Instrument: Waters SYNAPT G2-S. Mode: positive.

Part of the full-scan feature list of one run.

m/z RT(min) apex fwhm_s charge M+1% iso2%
821.638 9.31 4.2e2 10 - - -
638.482 9.33 7.3e3 8 1 39 8
435.367 9.33 6.1e3 4 - - -
452.394 9.33 5.0e3 5 - - -
347.316 9.33 3.8e3 3 - - -
555.386 9.33 3.7e3 4 1 28 -
309.279 9.33 3.4e3 8 1 22 -
594.456 9.33 3.2e3 7 1 29 -
615.386 9.33 3.1e3 5 1 42 14
325.271 9.33 3.0e3 4 - - -
369.297 9.33 2.5e3 5 - - -
151.096 9.33 2.3e3 4 - - -
571.360 9.33 2.0e3 4 1 51 -
703.439 9.33 1.8e3 7 1 53 -
385.271 9.33 1.8e3 5 - - -
665.483 9.33 1.7e3 7 - - -
533.404 9.33 1.5e3 4 - - -
511.359 9.33 1.4e3 5 - - -
550.429 9.33 1.3e3 9 - - -
747.465 9.33 1.1e3 9 1 59 -
687.468 9.33 1.1e3 5 - - -
709.507 9.33 9.8e2 10 1 46 -
733.539 9.33 6.4e2 13 1 45 -
865.669 9.33 5.7e2 14 - - -
731.491 9.33 5.4e2 10 - - -
577.430 9.34 3.0e3 6 1 43 -
599.412 9.34 2.9e3 5 - - -
659.411 9.34 2.9e3 6 1 31 15
621.456 9.34 2.7e3 6 1 49 -
643.438 9.34 2.0e3 5 - - -
473.304 9.34 7.1e2 6 - - -
645.453 9.34 4.4e2 8 - - -
841.579 9.34 4.3e2 32 - - -
621.359 9.34 4.2e2 24 - - -
842.588 9.34 3.9e2 19 - - -
822.655 9.36 4.1e2 32 - - -
668.617 9.38 4.4e3 11 1 48 13
794.633 9.38 8.5e2 13 1 50 -
335.167 9.38 6.5e2 9 - - -
469.350 9.38 6.1e2 7 - - -
565.314 9.38 4.7e2 5 - - -
549.338 9.38 4.0e2 6 - - -
371.162 9.39 6.2e2 10 - - -
691.488 9.39 5.7e2 10 - - -
387.136 9.39 5.3e2 14 - - -
882.694 9.39 5.0e2 8 - - -
842.579 9.39 4.0e2 10 - - -
904.692 9.41 1.7e3 6 1 61 -
758.564 9.41 8.8e2 5 1 30 -
550.413 9.41 6.3e2 15 - - -
826.618 9.41 4.7e2 31 - - -
751.610 9.41 4.2e2 10 - - -
820.650 9.44 2.1e3 26 1 52 -
794.596 9.44 1.7e3 9 - - -
355.284 9.44 1.7e3 6 - - -
544.456 9.44 1.6e3 6 - - -
516.426 9.44 1.5e3 6 - - -
327.253 9.44 1.4e3 7 - - -
830.545 9.44 1.1e3 5 1 75 -
269.099 9.44 1.1e3 8 - - -
815.572 9.44 1.1e3 11 - - -
796.740 9.44 1.0e3 4 - - -
801.695 9.44 8.9e2 9 1 67 -
836.615 9.44 8.4e2 8 1 31 -
663.455 9.44 8.1e2 5 1 24 -
829.669 9.44 7.6e2 22 - - -
488.395 9.44 6.9e2 6 - - -
820.737 9.44 6.9e2 9 - - -
236.167 9.44 6.8e2 9 - - -
550.340 9.44 6.3e2 15 - - -
787.674 9.44 6.0e2 5 - - -
768.701 9.44 5.8e2 7 - - -
803.650 9.44 5.7e2 14 - - -
712.608 9.44 5.4e2 9 - - -
815.598 9.44 5.1e2 11 - - -
438.379 9.44 5.0e2 8 - - -
149.023 9.44 4.6e2 9 - - -
705.515 9.44 4.6e2 7 - - -
484.253 9.44 4.0e2 56 - - -
664.509 9.44 3.9e2 19 - - -
817.669 9.46 1.1e3 8 - - -
777.626 9.46 7.8e2 11 - - -
133.064 9.46 7.0e2 8 - - -
732.501 9.46 6.6e2 16 - - -
839.286 9.46 6.6e2 10 - - -
823.311 9.46 6.0e2 31 - - -
509.327 9.46 5.9e2 22 - - -
719.514 9.46 5.1e2 8 - - -
776.580 9.46 4.8e2 13 - - -
677.473 9.46 4.5e2 26 - - -
703.549 9.46 4.1e2 53 - - -
745.543 9.46 4.1e2 37 - - -
863.647 9.47 9.4e2 4 - - -
481.292 9.47 7.9e2 8 - - -
665.498 9.47 5.8e2 4 2 57 -
522.384 9.47 5.5e2 9 - - -
717.569 9.47 4.5e2 6 - - -
727.547 9.47 3.9e2 29 - - -
425.409 9.49 1.7e3 6 - - -
819.611 9.49 9.6e2 9 - - -
483.366 9.49 7.4e2 7 - - -
411.308 9.49 4.8e2 8 - - -
579.327 9.49 4.8e2 4 - - -
761.605 9.49 4.4e2 17 - - -
783.601 9.49 3.9e2 15 - - -
368.424 9.51 6.1e3 6 1 25 -
774.592 9.51 4.4e3 4 - - -
818.609 9.51 2.2e3 10 1 21 -
465.318 9.51 8.3e2 10 - - -
538.357 9.51 7.4e2 12 - - -
724.518 9.51 5.6e2 6 1 41 -
730.566 9.53 4.7e3 6 1 58 11
533.311 9.53 7.6e2 14 - - -
489.286 9.53 7.2e2 36 - - -
680.495 9.53 4.3e2 8 - - -
702.535 9.53 4.3e2 18 - - -
563.355 9.53 4.2e2 7 - - -
593.416 9.53 4.2e2 26 - - -
638.393 9.53 3.9e2 20 - - -
686.540 9.54 5.8e3 4 - - -
284.295 9.54 1.9e3 3 - - -
638.609 9.54 1.2e3 10 1 39 -
777.539 9.54 9.3e2 7 - - -
566.391 9.54 5.6e2 23 - - -
642.514 9.56 6.5e3 3 1 35 -
598.488 9.58 5.6e3 3 - - -
733.519 9.58 3.1e3 6 - - -
555.466 9.58 1.8e3 3 - - -
962.729 9.58 6.7e2 6 - - -
794.621 9.58 5.8e2 7 - - -
756.539 9.58 4.7e2 6 - - -
483.219 9.58 4.3e2 35 - - -
325.271 9.58 3.9e2 7 - - -
510.434 9.59 5.4e3 3 - - -
385.234 9.59 1.2e3 5 - - -
401.208 9.59 7.5e2 7 - - -
795.637 9.59 3.8e2 14 - - -
689.488 9.61 4.2e3 4 1 42 -
405.356 9.61 4.1e3 4 - - -
449.383 9.61 3.1e3 4 - - -
466.409 9.61 2.7e3 3 - - -
864.665 9.61 7.5e2 5 - - -
383.314 9.61 7.2e2 9 - - -
817.657 9.61 7.0e2 26 - - -
481.871 9.61 5.5e2 5 2 69 -
195.123 9.61 4.5e2 12 - - -
866.682 9.61 4.2e2 14 - - -
347.315 9.61 4.1e2 16 - - -
645.464 9.63 7.6e3 3 2 59 -
750.607 9.63 7.3e2 10 1 55 -
776.535 9.63 6.5e2 12 - - -
814.586 9.63 6.2e2 20 - - -
794.588 9.63 4.2e2 19 - - -
552.634 9.63 4.1e2 57 - - -
486.502 9.65 6.0e2 7 - - -
593.423 9.66 9.8e2 4 - - -
732.596 9.66 7.2e2 15 - - -
439.425 9.68 1.1e3 6 - - -
733.534 9.68 5.1e2 20 - - -
694.546 9.68 3.7e2 36 - - -
557.412 9.71 5.7e3 4 2 64 -
526.885 9.71 2.7e3 4 - - -
776.623 9.71 1.9e3 10 - - -
549.408 9.71 1.6e3 6 - - -
584.472 9.71 1.2e3 8 1 32 -
496.419 9.71 8.0e2 11 - - -
566.385 9.71 6.3e2 15 - - -
469.327 9.71 5.6e2 12 - - -
414.430 9.71 5.3e2 6 - - -
782.718 9.71 5.3e2 7 - - -
797.553 9.71 4.8e2 22 - - -
350.254 9.71 4.4e2 16 - - -
672.526 9.71 4.2e2 16 - - -
513.385 9.73 6.8e3 5 - - -
505.374 9.73 2.2e3 3 - - -
540.446 9.73 1.2e3 8 - - -
628.498 9.73 9.9e2 9 1 25 -
493.350 9.73 8.7e2 9 - - -
423.323 9.73 8.3e2 6 - - -
716.546 9.73 4.1e2 13 - - -
607.362 9.73 3.8e2 25 - - -
491.373 9.74 3.7e3 4 - - -
483.362 9.74 2.2e3 5 - - -
694.632 9.74 4.5e2 16 - - -
429.233 9.74 4.4e2 9 - - -
920.689 9.76 3.4e3 4 - - -
729.553 9.76 4.9e2 12 - - -
706.580 9.76 4.0e2 20 - - -
820.662 9.76 3.9e2 7 - - -
830.663 9.76 3.8e2 11 - - -
519.403 9.78 1.2e3 5 2 46 -
510.890 9.78 8.4e2 5 2 52 -
1020.775 9.78 5.9e2 5 1 58 -
816.600 9.78 5.8e2 8 - - -
473.308 9.78 5.0e2 16 - - -
832.635 9.79 4.6e3 3 - - -
877.655 9.79 8.2e2 10 - - -
593.344 9.79 7.1e2 8 - - -
326.378 9.79 5.8e2 34 - - -
641.500 9.79 3.8e2 7 - - -
788.609 9.81 4.6e3 3 1 53 -
684.523 9.81 9.6e2 6 1 40 -
772.573 9.81 6.6e2 10 1 74 -
621.361 9.81 5.9e2 66 - - -
312.362 9.81 4.0e2 46 - - -
744.582 9.83 4.5e3 3 1 42 20
789.623 9.83 9.6e2 8 - - -
728.550 9.83 7.0e2 14 - - -
640.498 9.83 4.6e2 17 - - -
827.627 9.83 4.4e2 23 - - -
577.447 9.83 3.9e2 9 - - -
700.555 9.85 4.2e3 3 1 42 -
803.650 9.85 5.2e2 31 - - -
577.369 9.85 4.8e2 14 - - -
483.218 9.85 3.8e2 15 - - -
656.530 9.86 4.7e3 3 1 37 -
489.211 9.86 6.8e2 11 - - -
737.551 9.86 5.4e2 16 - - -
578.417 9.86 4.4e2 4 - - -
696.591 9.86 4.3e2 12 - - -
748.559 9.86 4.2e2 26 - - -
526.426 9.86 4.0e2 14 - - -
612.503 9.88 4.1e3 3 1 41 -
556.404 9.88 1.5e3 12 - - -
485.301 9.88 5.0e2 6 - - -
517.337 9.88 4.2e2 12 - - -
568.477 9.90 3.8e3 3 - - -
406.328 9.90 9.7e2 7 - - -
842.671 9.90 4.8e2 29 - - -
689.476 9.90 4.5e2 16 - - -
524.451 9.91 4.2e3 3 - - -
644.449 9.91 8.6e2 8 - - -
551.337 9.91 6.5e2 15 - - -
523.338 9.91 4.9e2 15 - - -
512.377 9.91 4.6e2 32 - - -
768.596 9.91 4.1e2 15 - - -
695.592 9.91 3.8e2 18 - - -
419.373 9.93 3.3e3 4 - - -
151.096 9.93 6.9e2 7 - - -
664.508 9.93 5.3e2 9 - - -
826.630 9.93 4.5e2 5 - - -
523.600 9.95 4.5e2 18 - - -
149.024 9.98 3.3e3 5 - - -
391.284 9.98 1.3e3 5 - - -
550.342 9.98 6.8e2 35 - - -
495.307 9.98 5.5e2 18 - - -
753.521 9.98 3.8e2 13 - - -
834.754 9.98 3.8e2 32 - - -
548.426 9.99 2.1e3 5 2 50 -
539.911 9.99 7.6e2 7 2 48 -
786.593 9.99 7.1e2 4 - - -
787.614 9.99 5.9e2 26 - - -
843.688 9.99 5.4e2 30 1 86 -
551.501 9.99 4.8e2 18 - - -
891.677 9.99 4.4e2 6 - - -
783.595 9.99 4.0e2 15 - - -
598.490 10.01 7.4e2 7 - - -
395.206 10.01 6.9e2 12 - - -
732.599 10.01 4.6e2 11 - - -
469.328 10.01 4.6e2 27 - - -
785.568 10.01 4.5e2 18 - - -
1078.820 10.01 4.4e2 7 - - -
621.452 10.01 4.1e2 47 - - -
279.093 10.03 2.1e3 265 - - -
549.413 10.03 1.7e3 19 - - -
794.599 10.03 1.0e3 16 1 58 28
355.284 10.03 1.0e3 10 - - -
544.455 10.03 9.3e2 7 1 34 -
839.286 10.03 8.2e2 5 - - -
803.651 10.03 7.0e2 8 1 58 -
843.677 10.03 6.2e2 17 1 75 -
706.504 10.03 6.1e2 7 - - -
689.528 10.03 5.9e2 7 - - -
919.714 10.03 5.7e2 17 1 74 -
863.632 10.03 5.7e2 9 - - -
898.779 10.03 5.6e2 15 - - -
327.253 10.03 5.2e2 14 - - -
748.550 10.03 5.2e2 12 1 54 -
855.683 10.03 5.1e2 10 - - -
703.488 10.03 5.0e2 24 - - -
717.560 10.03 5.0e2 12 - - -
383.316 10.03 4.9e2 13 - - -
593.414 10.03 4.6e2 36 - - -
733.509 10.03 4.5e2 11 - - -
816.583 10.03 4.2e2 8 - - -
809.742 10.03 4.0e2 13 - - -
703.541 10.03 3.9e2 27 - - -
350.250 10.03 3.8e2 10 - - -
829.670 10.05 9.8e2 6 - - -
815.652 10.05 7.5e2 24 - - -
768.587 10.05 7.3e2 12 - - -
705.511 10.05 7.2e2 11 - - -
689.488 10.05 6.9e2 22 1 28 -
789.631 10.05 6.4e2 6 - - -
782.602 10.05 5.9e2 9 - - -
717.504 10.05 5.5e2 23 1 44 -
823.315 10.05 5.2e2 9 - - -
818.358 10.05 5.1e2 4 - - -
827.639 10.05 5.0e2 16 - - -
814.576 10.05 4.7e2 27 - - -
731.573 10.05 4.4e2 28 - - -
705.534 10.05 4.3e2 9 - - -
735.513 10.05 4.0e2 4 - - -
811.590 10.05 4.0e2 5 - - -
830.545 10.05 3.8e2 5 - - -
536.611 10.06 5.3e2 9 1 39 -
1008.795 10.06 5.2e2 16 - - -
663.458 10.06 4.9e2 13 - - -
485.296 10.06 4.8e2 5 - - -
510.325 10.06 4.4e2 19 - - -
656.492 10.06 4.3e2 9 - - -
801.632 10.08 4.7e2 45 - - -
621.372 10.10 9.2e2 9 1 57 -
538.355 10.10 7.9e2 9 - - -
566.388 10.10 7.3e2 25 - - -
841.670 10.10 6.7e2 22 - - -
605.401 10.10 5.4e2 9 - - -
561.361 10.10 4.3e2 27 - - -
752.560 10.10 4.1e2 5 - - -
311.294 10.11 1.2e3 5 - - -
714.586 10.11 6.1e2 15 - - -
818.616 10.11 5.2e2 17 - - -
914.675 10.11 4.0e2 14 - - -
557.404 10.11 3.9e2 7 - - -
820.660 10.13 6.6e2 6 - - -
605.388 10.13 4.8e2 14 - - -
453.440 10.15 7.3e2 6 - - -
952.729 10.15 5.6e2 13 - - -
693.530 10.15 4.6e2 15 - - -
811.579 10.15 4.5e2 22 - - -
1009.795 10.15 4.1e2 15 - - -
790.631 10.15 3.8e2 9 - - -
489.280 10.17 4.9e2 7 - - -
601.441 10.17 4.9e2 9 - - -
427.280 10.17 4.3e2 15 - - -
815.593 10.17 4.1e2 8 - - -
598.628 10.18 5.1e3 10 1 51 10
395.167 10.18 6.5e2 38 - - -
738.579 10.18 5.0e2 17 - - -
684.578 10.18 4.0e2 27 - - -
338.341 10.20 3.9e3 5 - - -
568.933 10.20 7.5e2 6 2 71 -
769.592 10.20 4.1e2 20 - - -
870.649 10.20 4.0e2 18 - - -
577.445 10.22 3.1e3 8 2 53 -
677.473 10.22 6.1e2 17 1 45 -
578.443 10.22 6.1e2 4 - - -
820.645 10.22 4.4e2 15 - - -
761.570 10.22 3.9e2 17 1 77 -
769.547 10.25 1.5e3 6 - - -
688.483 10.25 1.4e3 19 - - -
705.504 10.25 9.0e2 39 - - -
411.344 10.25 8.4e2 5 - - -
514.534 10.25 8.4e2 5 - - -
645.458 10.25 6.7e2 30 - - -
830.670 10.25 6.4e2 29 - - -
827.651 10.25 5.4e2 19 - - -
811.588 10.25 5.0e2 10 1 67 -
733.570 10.25 4.1e2 11 - - -
809.743 10.25 3.9e2 9 - - -
777.540 10.25 3.8e2 24 - - -
732.518 10.26 6.1e2 10 - - -
725.519 10.28 4.1e3 4 2 74 -
790.649 10.28 4.2e2 25 - - -
703.506 10.30 5.4e3 4 2 76 -
473.397 10.30 2.3e3 9 1 36 -
658.516 10.30 6.3e2 4 - - -
747.555 10.30 5.8e2 12 - - -
705.495 10.30 4.2e2 5 - - -
312.362 10.30 3.7e2 9 - - -
681.493 10.31 6.6e3 4 2 86 -
511.354 10.31 1.7e3 8 1 35 -
489.289 10.31 7.9e2 33 - - -
815.643 10.31 5.2e2 10 - - -
490.425 10.31 4.1e2 7 - - -
782.584 10.33 4.3e2 10 - - -
683.509 10.33 4.1e2 21 - - -
788.577 10.33 3.8e2 38 - - -
843.675 10.35 4.4e2 14 - - -
217.105 10.35 4.1e2 57 - - -
460.275 10.35 4.0e2 17 - - -
905.688 10.35 3.9e2 14 - - -
420.344 10.37 1.2e3 4 - - -
436.317 10.37 7.6e2 5 - - -
875.580 10.37 6.6e2 13 1 55 -
533.308 10.37 6.0e2 53 - - -
859.605 10.38 1.4e3 12 1 63 -
606.940 10.38 9.5e2 4 2 88 -
796.741 10.38 8.9e2 7 - - -
523.338 10.38 5.7e2 10 - - -
703.495 10.38 4.0e2 24 - - -
826.615 10.42 4.4e2 25 - - -
761.607 10.42 4.4e2 10 - - -
541.404 10.43 1.8e3 4 - - -
459.272 10.43 1.1e3 16 - - -
841.666 10.43 7.9e2 22 1 43 -
789.618 10.43 4.3e2 10 - - -
870.644 10.43 4.3e2 10 - - -
1046.763 10.43 3.8e2 10 - - -
665.388 10.45 6.0e2 12 - - -
